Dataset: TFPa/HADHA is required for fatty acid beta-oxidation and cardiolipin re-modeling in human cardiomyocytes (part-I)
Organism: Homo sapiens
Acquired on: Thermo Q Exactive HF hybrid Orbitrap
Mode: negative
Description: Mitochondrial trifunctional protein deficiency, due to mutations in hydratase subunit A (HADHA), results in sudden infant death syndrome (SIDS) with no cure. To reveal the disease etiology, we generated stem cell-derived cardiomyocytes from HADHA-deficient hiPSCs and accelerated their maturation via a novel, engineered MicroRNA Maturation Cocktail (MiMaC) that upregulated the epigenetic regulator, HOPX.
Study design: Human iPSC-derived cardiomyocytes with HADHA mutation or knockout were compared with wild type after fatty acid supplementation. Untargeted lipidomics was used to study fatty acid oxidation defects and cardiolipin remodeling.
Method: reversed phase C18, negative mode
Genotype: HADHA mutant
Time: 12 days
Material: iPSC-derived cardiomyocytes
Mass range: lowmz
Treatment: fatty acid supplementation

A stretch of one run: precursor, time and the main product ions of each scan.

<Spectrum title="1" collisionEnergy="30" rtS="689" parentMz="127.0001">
<mz>82.2731 87.4614 100.4421</mz>
<intensity>0.868 0.920 1.000</intensity>
</Spectrum>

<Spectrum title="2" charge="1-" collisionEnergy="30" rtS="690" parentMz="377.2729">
<mz>113.0271 215.5760</mz>
<intensity>0.161 1.000</intensity>
</Spectrum>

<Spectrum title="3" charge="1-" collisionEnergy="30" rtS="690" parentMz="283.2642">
<mz>70.8141 283.2642</mz>
<intensity>0.013 1.000</intensity>
</Spectrum>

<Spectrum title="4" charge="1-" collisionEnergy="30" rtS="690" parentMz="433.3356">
<mz>122.2996 125.6734 135.4197 145.4823 220.6252 220.6476 283.2631 331.2656 373.3148</mz>
<intensity>0.406 0.438 0.454 0.444 0.866 0.485 0.761 1.000 0.844</intensity>
</Spectrum>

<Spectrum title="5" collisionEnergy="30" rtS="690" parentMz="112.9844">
<mz>73.7064 76.8131</mz>
<intensity>0.907 1.000</intensity>
</Spectrum>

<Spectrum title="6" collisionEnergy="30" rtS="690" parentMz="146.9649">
<mz>79.5684</mz>
<intensity>1.000</intensity>
</Spectrum>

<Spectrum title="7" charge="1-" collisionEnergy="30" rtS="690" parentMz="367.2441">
<mz>160.9809 201.1289 201.2488 202.9876 217.0032 254.0703 323.2552</mz>
<intensity>0.271 0.225 0.242 1.000 0.529 0.250 0.257</intensity>
</Spectrum>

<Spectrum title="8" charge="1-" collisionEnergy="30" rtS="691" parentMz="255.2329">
<mz>255.1509 255.2329 255.2970</mz>
<intensity>0.005 1.000 0.013</intensity>
</Spectrum>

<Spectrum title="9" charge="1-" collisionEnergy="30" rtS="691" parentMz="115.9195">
<mz>89.0133 99.9247 115.9195</mz>
<intensity>0.251 0.259 1.000</intensity>
</Spectrum>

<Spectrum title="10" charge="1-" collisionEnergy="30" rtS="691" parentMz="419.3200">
<mz>77.7043 124.2386 151.7018 178.2971 188.2677 214.3794 273.0768 314.3622 321.6800</mz>
<intensity>0.106 0.128 0.111 0.123 0.116 1.000 0.123 0.110 0.123</intensity>
</Spectrum>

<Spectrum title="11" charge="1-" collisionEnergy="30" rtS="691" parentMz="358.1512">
<mz>75.0024 107.9037 166.0321 184.0428 237.1297 298.1302 336.7903 354.9200</mz>
<intensity>0.021 0.023 0.223 1.000 0.021 0.581 0.022 0.024</intensity>
</Spectrum>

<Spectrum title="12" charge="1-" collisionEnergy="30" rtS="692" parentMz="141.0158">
<mz>70.0788 82.2682 126.5266</mz>
<intensity>1.000 0.917 0.892</intensity>
</Spectrum>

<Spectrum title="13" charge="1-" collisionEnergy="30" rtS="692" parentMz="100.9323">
<mz>99.9245 100.9120 100.9323</mz>
<intensity>0.566 0.007 1.000</intensity>
</Spectrum>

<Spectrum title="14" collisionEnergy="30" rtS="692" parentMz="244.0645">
<mz>100.9324 115.9195 158.9746 166.0319 184.0428 217.9007</mz>
<intensity>0.312 0.663 0.205 0.127 1.000 0.034</intensity>
</Spectrum>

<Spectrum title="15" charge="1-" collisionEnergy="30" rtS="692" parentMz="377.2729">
<mz>147.9081 213.0678 244.7345 357.6948</mz>
<intensity>0.099 1.000 0.094 0.089</intensity>
</Spectrum>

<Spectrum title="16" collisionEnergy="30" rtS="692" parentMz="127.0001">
<mz>93.8009 120.6884</mz>
<intensity>0.806 1.000</intensity>
</Spectrum>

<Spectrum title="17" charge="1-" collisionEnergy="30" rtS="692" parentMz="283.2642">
<mz>70.8142 283.2642</mz>
<intensity>0.012 1.000</intensity>
</Spectrum>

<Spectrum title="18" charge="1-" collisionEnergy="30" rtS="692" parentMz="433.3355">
<mz>79.8726 87.0081 216.9096 331.2685 373.3186</mz>
<intensity>0.179 0.195 1.000 0.292 0.571</intensity>
</Spectrum>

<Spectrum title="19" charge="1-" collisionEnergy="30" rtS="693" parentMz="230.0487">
<mz>76.8225 91.0177 97.6537 184.0434 219.5862</mz>
<intensity>0.146 0.139 0.162 1.000 0.316</intensity>
</Spectrum>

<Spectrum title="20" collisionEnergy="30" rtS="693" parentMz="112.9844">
<mz>84.9894 95.0491</mz>
<intensity>0.740 1.000</intensity>
</Spectrum>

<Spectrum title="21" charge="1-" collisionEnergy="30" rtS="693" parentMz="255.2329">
<mz>255.1535 255.1672 255.2328 255.2955</mz>
<intensity>0.007 0.006 1.000 0.008</intensity>
</Spectrum>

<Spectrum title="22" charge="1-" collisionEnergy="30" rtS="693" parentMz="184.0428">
<mz>76.9688 78.9846 94.9794 164.0161 166.0321 182.0272 184.0427</mz>
<intensity>0.053 0.011 0.032 0.012 0.156 0.023 1.000</intensity>
</Spectrum>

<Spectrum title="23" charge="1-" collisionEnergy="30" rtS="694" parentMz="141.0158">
<mz>75.9709 80.4763 81.2592 87.8302 114.0743</mz>
<intensity>0.818 0.844 0.837 1.000 0.771</intensity>
</Spectrum>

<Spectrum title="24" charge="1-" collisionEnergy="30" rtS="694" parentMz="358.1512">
<mz>88.1220 166.0320 184.0428 213.1386 213.1647 250.2915 298.1299</mz>
<intensity>0.020 0.231 1.000 0.141 0.094 0.022 0.619</intensity>
</Spectrum>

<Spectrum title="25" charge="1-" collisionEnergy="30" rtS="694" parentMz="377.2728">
<mz>83.5378 85.5387 90.2859 122.3076 130.8712 216.4923 216.5161 308.7226</mz>
<intensity>0.249 0.229 0.246 0.254 0.266 0.433 1.000 0.279</intensity>
</Spectrum>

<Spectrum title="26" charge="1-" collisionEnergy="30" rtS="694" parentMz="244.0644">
<mz>166.0320 184.0428</mz>
<intensity>0.120 1.000</intensity>
</Spectrum>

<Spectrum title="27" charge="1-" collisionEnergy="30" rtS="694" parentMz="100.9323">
<mz>99.8744 99.9245 100.9323</mz>
<intensity>0.009 0.826 1.000</intensity>
</Spectrum>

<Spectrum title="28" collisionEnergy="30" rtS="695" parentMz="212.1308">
<mz>92.0492 136.0426 141.0005 146.0964 148.1121 156.0115</mz>
<intensity>0.297 0.197 0.286 0.455 1.000 0.197</intensity>
</Spectrum>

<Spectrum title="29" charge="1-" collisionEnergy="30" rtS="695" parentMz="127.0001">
<mz>116.5899</mz>
<intensity>1.000</intensity>
</Spectrum>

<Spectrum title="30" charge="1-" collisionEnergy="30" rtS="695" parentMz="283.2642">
<mz>213.0591 283.2641</mz>
<intensity>0.011 1.000</intensity>
</Spectrum>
